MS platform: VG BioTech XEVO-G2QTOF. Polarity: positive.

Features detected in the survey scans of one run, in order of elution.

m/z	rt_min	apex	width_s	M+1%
289.143	12.36	5.2e2	2	-
354.415	12.37	4.4e2	1	-
240.161	12.38	4.3e2	1	-
234.961	12.38	5.6e2	2	-
289.140	12.38	5.9e2	1	28
245.115	12.39	9.9e2	8	-
354.408	12.39	4.3e2	1	-
171.150	12.39	4.3e2	3	-
225.169	12.40	8.0e2	1	-
207.158	12.41	4.4e2	2	-
124.088	12.42	4.6e2	1	-
124.085	12.43	4.4e2	2	-
226.181	12.43	5.4e2	3	-
225.163	12.43	5.5e2	1	-
225.174	12.44	4.7e2	1	-
366.376	12.45	5.7e2	2	-
289.145	12.45	4.5e2	2	-
104.107	12.45	5.7e2	8	-
234.962	12.45	4.3e2	4	-
240.159	12.46	4.5e2	3	-
917.684	12.46	4.7e2	2	-
226.180	12.46	5.4e2	2	-
236.962	12.46	4.4e2	3	-
349.176	12.48	5.3e2	4	-
245.112	12.48	9.0e2	3	-
558.094	12.48	7.0e2	3	-
536.164	12.49	5.9e2	2	-
354.408	12.49	4.7e2	3	-
557.095	12.49	1.1e3	6	-
289.140	12.49	5.9e2	1	14
558.102	12.50	4.6e2	1	-
226.181	12.51	4.4e2	1	-
917.703	12.51	6.8e2	2	-
171.149	12.51	4.5e2	4	-
158.117	12.51	5.1e2	7	-
536.160	12.52	5.4e2	1	-
112.086	12.52	4.9e2	4	-
558.093	12.52	4.5e2	1	-
225.168	12.52	6.8e2	3	-
245.115	12.53	8.8e2	5	-
917.695	12.53	7.9e2	1	-
340.358	12.54	5.1e2	2	-
917.702	12.54	5.3e2	1	-
234.965	12.55	4.6e2	4	-
236.961	12.55	4.3e2	1	-
240.160	12.56	4.9e2	1	-
354.409	12.56	4.4e2	2	-
153.141	12.56	4.7e2	1	-
917.690	12.56	6.7e2	2	-
226.183	12.58	5.7e2	1	-
245.114	12.58	8.0e2	1	-
146.980	12.58	1.3e3	4	-
153.138	12.59	9.1e2	6	-
130.159	12.59	7.6e2	3	-
254.154	12.59	6.0e2	3	-
245.117	12.59	8.3e2	1	-
225.171	12.59	1.1e3	2	-
104.106	12.59	6.4e2	2	-
158.118	12.60	5.2e2	3	-
240.160	12.60	8.6e2	2	-
234.963	12.60	5.2e2	1	-
289.142	12.60	6.6e2	3	-
226.178	12.60	6.4e2	1	-
236.962	12.61	5.0e2	2	-
918.708	12.61	4.4e2	2	-
234.966	12.61	4.5e2	1	-
202.179	12.62	4.8e2	3	-
225.168	12.63	1.1e3	6	-
158.116	12.63	4.6e2	1	-
917.707	12.63	5.7e2	1	-
112.086	12.64	1.0e3	4	-
917.688	12.64	5.1e2	2	-
104.107	12.64	1.1e3	6	-
917.705	12.65	7.3e2	2	-
184.134	12.65	6.4e2	3	-
236.962	12.65	5.6e2	2	-
917.676	12.67	4.5e2	1	-
226.176	12.68	4.9e2	1	-
184.133	12.68	4.4e2	1	-
918.695	12.68	5.8e2	1	-
143.125	12.69	5.8e2	2	-
917.713	12.69	4.5e2	2	-
143.127	12.70	4.5e2	2	-
245.117	12.71	7.5e2	2	-
236.961	12.73	5.7e2	4	-
236.965	12.73	5.5e2	2	-
234.964	12.73	5.4e2	6	-
146.980	12.74	7.7e2	3	-
144.986	12.76	9.6e2	1	-
289.145	12.76	4.9e2	1	-
171.148	12.76	4.4e2	3	-
124.087	12.76	7.1e2	3	-
917.706	12.76	4.5e2	1	-
143.124	12.77	6.3e2	2	-
240.159	12.77	4.4e2	1	-
284.911	12.77	1.1e3	1	-
265.153	12.77	5.5e2	1	-
169.047	12.77	4.6e2	1	-
249.124	12.77	1.2e3	1	-
382.927	12.77	4.8e2	1	-
249.047	12.77	4.8e2	1	-
250.129	12.77	4.7e2	1	-
158.117	12.78	1.2e3	1	-
425.154	12.78	1.0e3	1	-
200.129	12.78	7.6e2	1	-
409.178	12.78	7.5e2	1	-
411.099	12.78	6.7e2	1	-
975.544	12.78	6.2e2	1	66
226.009	12.78	5.7e2	1	-
125.971	12.78	5.4e2	0	-
441.116	12.78	8.8e2	1	-
138.054	12.78	6.5e2	1	-
463.156	12.78	5.8e2	1	-
121.063	12.78	4.7e2	1	-
354.930	12.78	1.3e3	1	18
449.104	12.78	9.0e2	1	-
355.103	12.78	4.3e2	1	-
163.038	12.78	1.4e3	2	-
127.039	12.78	1.0e3	1	-
648.212	12.78	6.4e2	2	36
200.020	12.78	6.1e2	1	-
145.048	12.78	5.0e2	1	-
137.963	12.78	4.8e2	2	-
445.048	12.79	1.4e3	1	-
178.990	12.79	9.2e2	2	-
148.060	12.79	7.8e2	3	-
648.203	12.79	5.5e2	1	-
203.569	12.79	4.4e2	1	-
302.899	12.79	7.4e2	2	-
225.195	12.79	6.4e2	1	-
153.034	12.79	6.1e2	1	-
160.025	12.79	6.0e2	1	-
313.910	12.79	5.9e2	1	-
337.272	12.79	5.3e2	2	-
236.990	12.79	4.7e2	1	-
130.050	12.79	1.3e3	2	-
343.925	12.79	5.9e2	2	-
73.531	12.79	4.6e2	1	-
182.983	12.79	1.3e3	2	-
291.890	12.79	1.2e3	1	-
220.537	12.79	9.0e2	1	-
293.884	12.79	8.1e2	1	-
181.987	12.79	7.5e2	2	-
152.039	12.79	5.7e2	1	-
180.000	12.79	5.2e2	1	-
125.973	12.79	4.4e2	1	-
145.954	12.80	1.2e3	2	-
497.259	12.80	5.3e2	2	87
195.993	12.80	1.3e3	6	-
114.016	12.80	9.2e2	2	-
113.102	12.80	7.2e2	2	-
110.008	12.80	7.1e2	1	-
109.521	12.80	6.3e2	2	-
92.503	12.80	5.1e2	2	-
92.004	12.80	4.9e2	1	-
115.964	12.80	1.3e3	3	-
99.512	12.80	8.7e2	2	-
141.959	12.80	7.4e2	1	-
174.956	12.80	6.1e2	1	-
143.980	12.80	5.9e2	1	-
117.959	12.80	5.7e2	1	-
182.987	12.80	1.1e3	1	-
154.966	12.80	8.0e2	2	-
132.531	12.80	7.9e2	2	-
91.007	12.80	6.6e2	2	-
158.985	12.80	9.6e2	3	-
201.976	12.80	7.8e2	2	-
284.911	12.80	5.6e2	2	-
102.033	12.81	5.6e2	2	-
289.979	12.81	6.3e2	2	-
167.013	12.81	5.7e2	1	-
125.986	12.81	4.9e2	1	-
157.998	12.82	5.1e2	1	-
141.982	12.84	1.1e3	3	-
167.996	12.85	4.3e2	1	-
149.992	12.86	4.8e2	0	-
141.956	12.87	4.9e2	2	-
140.951	12.87	4.7e2	3	-
143.038	12.87	4.4e2	2	-
165.982	12.87	9.0e2	8	-
126.971	12.88	1.1e3	3	15
242.983	12.88	5.3e2	1	-
167.998	12.88	1.0e3	2	-
130.007	12.88	8.9e2	3	-
158.002	12.88	1.4e3	4	10
182.986	12.88	6.1e2	1	-
149.987	12.88	7.5e2	2	-
128.951	12.88	4.6e2	2	-
154.990	12.88	4.8e2	2	-
176.951	12.89	4.6e2	1	-
172.954	12.90	6.1e2	2	-
174.956	12.90	8.1e2	1	-
249.914	12.91	5.7e2	1	-
256.915	12.92	6.8e2	2	-
254.916	12.92	6.8e2	2	-
241.883	12.92	8.2e2	1	-
284.911	12.92	5.8e2	2	-
256.916	12.93	5.2e2	1	-
149.987	12.93	4.7e2	4	-
282.910	12.93	1.0e3	2	-
